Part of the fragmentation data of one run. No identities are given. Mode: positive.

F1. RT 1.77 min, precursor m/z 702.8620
strong (>30%): 226.9508
medium (5-30%): 90.9769 158.9636 362.9253
weak (<5%): 294.9379 430.9122

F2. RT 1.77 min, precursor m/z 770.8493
strong (>30%): 226.9508
medium (5-30%): 90.9768 158.9639 294.9386 362.9255 430.9125

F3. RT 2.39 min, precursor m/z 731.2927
strong (>30%): 377.1406
medium (5-30%): 168.1737 337.2413 337.2778 337.3366 404.3719 665.2269
weak (<5%): 96.8689

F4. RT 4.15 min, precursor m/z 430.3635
strong (>30%): 430.3629
medium (5-30%): 200.1643 337.2823 337.3229
weak (<5%): 76.1063 82.8775 110.8635 166.7925 224.0480 427.8103

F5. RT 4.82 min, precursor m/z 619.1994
strong (>30%): 619.1964
medium (5-30%): 58.9917 73.9171 74.8967 149.0603 190.0241 335.0743 337.3642 337.4020 547.9534

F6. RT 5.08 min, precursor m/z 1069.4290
strong (>30%): 120.0807 388.1493 535.2174
medium (5-30%): 342.1440 507.2230
weak (<5%): 314.1486 360.1533 489.2123

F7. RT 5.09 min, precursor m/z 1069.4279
strong (>30%): 120.0807 388.1492 535.2173
medium (5-30%): 342.1440 507.2234
weak (<5%): 314.1488 360.1542 489.2126

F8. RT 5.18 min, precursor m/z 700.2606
strong (>30%): 120.0807 136.0754 182.0805 266.1160
medium (5-30%): 146.0594 165.0552 231.1126 238.1223 257.0911 404.1596

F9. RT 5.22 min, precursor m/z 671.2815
strong (>30%): 418.1769 435.2020 446.1693 463.1972 671.2802
medium (5-30%): 70.0658 181.0967 209.0921 337.3861 643.2833

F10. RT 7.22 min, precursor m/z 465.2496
strong (>30%): 385.2913
medium (5-30%): 109.1013 155.0105 173.1171 311.2572
weak (<5%): 83.0860 97.1014 447.2517

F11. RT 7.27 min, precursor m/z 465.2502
strong (>30%): 385.2914
medium (5-30%): 109.1012 155.0100 311.2570
weak (<5%): 83.0860 97.1014 173.1173 447.2491

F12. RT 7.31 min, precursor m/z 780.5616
strong (>30%): 316.3201
medium (5-30%): 184.0731 337.3285 337.3627 385.2907 429.3167 745.4417
weak (<5%): 337.2939 745.5641

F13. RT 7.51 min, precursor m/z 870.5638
strong (>30%): 870.5624
medium (5-30%): 519.2373 520.2455 531.2376 533.2524 548.2756 591.2583 592.2654
weak (<5%): 459.2142 593.2737

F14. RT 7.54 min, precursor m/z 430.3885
strong (>30%): 311.2936 430.3882

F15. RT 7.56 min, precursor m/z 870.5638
strong (>30%): 870.5626
medium (5-30%): 519.2372 520.2461 531.2377 533.2523 548.2764 591.2590 592.2659
weak (<5%): 459.2178 593.2740

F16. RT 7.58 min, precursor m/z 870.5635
strong (>30%): 870.5623
medium (5-30%): 519.2382 520.2449 531.2375 533.2534 548.2759 591.2579 592.2660
weak (<5%): 459.2167 593.2753

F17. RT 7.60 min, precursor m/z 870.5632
strong (>30%): 870.5625
medium (5-30%): 519.2378 520.2443 531.2380 533.2531 548.2773 591.2595 592.2654
weak (<5%): 459.2176 593.2724

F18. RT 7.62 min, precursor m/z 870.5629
strong (>30%): 870.5622
medium (5-30%): 519.2377 520.2455 531.2374 533.2529 548.2763 591.2596 592.2660 593.2747
weak (<5%): 459.2153

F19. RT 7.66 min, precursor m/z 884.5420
strong (>30%): 884.5411
medium (5-30%): 533.2166 534.2256 545.2169 547.2321 548.2367 605.2381 606.2450 607.2524 608.2565

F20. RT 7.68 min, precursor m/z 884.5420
strong (>30%): 605.2383 884.5413
medium (5-30%): 533.2164 534.2241 545.2169 547.2324 606.2451 607.2518 608.2567 852.5182

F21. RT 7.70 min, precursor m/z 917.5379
strong (>30%): 621.2315 639.2426
medium (5-30%): 517.2214 551.2297 552.2349 561.2124 579.2222 607.2189 611.2475 917.5469

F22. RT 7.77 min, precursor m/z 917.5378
strong (>30%): 621.2314 639.2425
medium (5-30%): 551.2276 552.2343 561.2120 579.2195 611.2473 638.2318 899.5289 917.5403

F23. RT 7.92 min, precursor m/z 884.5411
strong (>30%): 545.2172 605.2379 884.5412
medium (5-30%): 533.2166 534.2238 547.2324 606.2452 607.2530 608.2577 852.5161

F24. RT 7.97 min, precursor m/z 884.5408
strong (>30%): 545.2172 605.2377 884.5413
medium (5-30%): 533.2167 534.2234 547.2325 562.2562 606.2451 607.2542 852.5166

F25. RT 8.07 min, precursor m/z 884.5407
strong (>30%): 545.2171 605.2379 884.5415
medium (5-30%): 533.2171 534.2238 547.2328 548.2355 606.2453 607.2527 608.2560

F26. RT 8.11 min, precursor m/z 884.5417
strong (>30%): 605.2382 884.5415
medium (5-30%): 533.2164 534.2253 545.2171 547.2326 606.2449 607.2532 608.2559 852.5151

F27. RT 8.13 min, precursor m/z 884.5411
strong (>30%): 545.2173 605.2379 884.5414
medium (5-30%): 533.2174 534.2246 547.2323 548.2357 606.2452 607.2528 608.2573

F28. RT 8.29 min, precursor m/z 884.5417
strong (>30%): 545.2171 605.2378 884.5408
medium (5-30%): 533.2167 534.2226 547.2327 548.2365 606.2441 607.2528 608.2568

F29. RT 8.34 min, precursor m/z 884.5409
strong (>30%): 605.2382 884.5406
medium (5-30%): 533.2173 534.2230 545.2169 547.2325 606.2446 607.2529 608.2561 852.5156

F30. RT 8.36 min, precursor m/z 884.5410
strong (>30%): 605.2379 884.5409
medium (5-30%): 533.2170 534.2239 545.2170 547.2323 606.2449 607.2524 608.2576 852.5154

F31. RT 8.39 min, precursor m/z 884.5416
strong (>30%): 545.2172 605.2384 884.5413
medium (5-30%): 533.2168 534.2241 547.2329 606.2448 607.2513 608.2546 852.5126

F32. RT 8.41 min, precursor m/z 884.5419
strong (>30%): 884.5408
medium (5-30%): 533.2164 534.2244 545.2172 547.2331 548.2362 605.2381 606.2451 607.2512 608.2575

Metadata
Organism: Manihot esculenta
Instrument: Orbitrap Fusion
This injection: material: stem; setting: botanical garden, adult live plants
Dataset: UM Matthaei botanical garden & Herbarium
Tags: Plant peptides
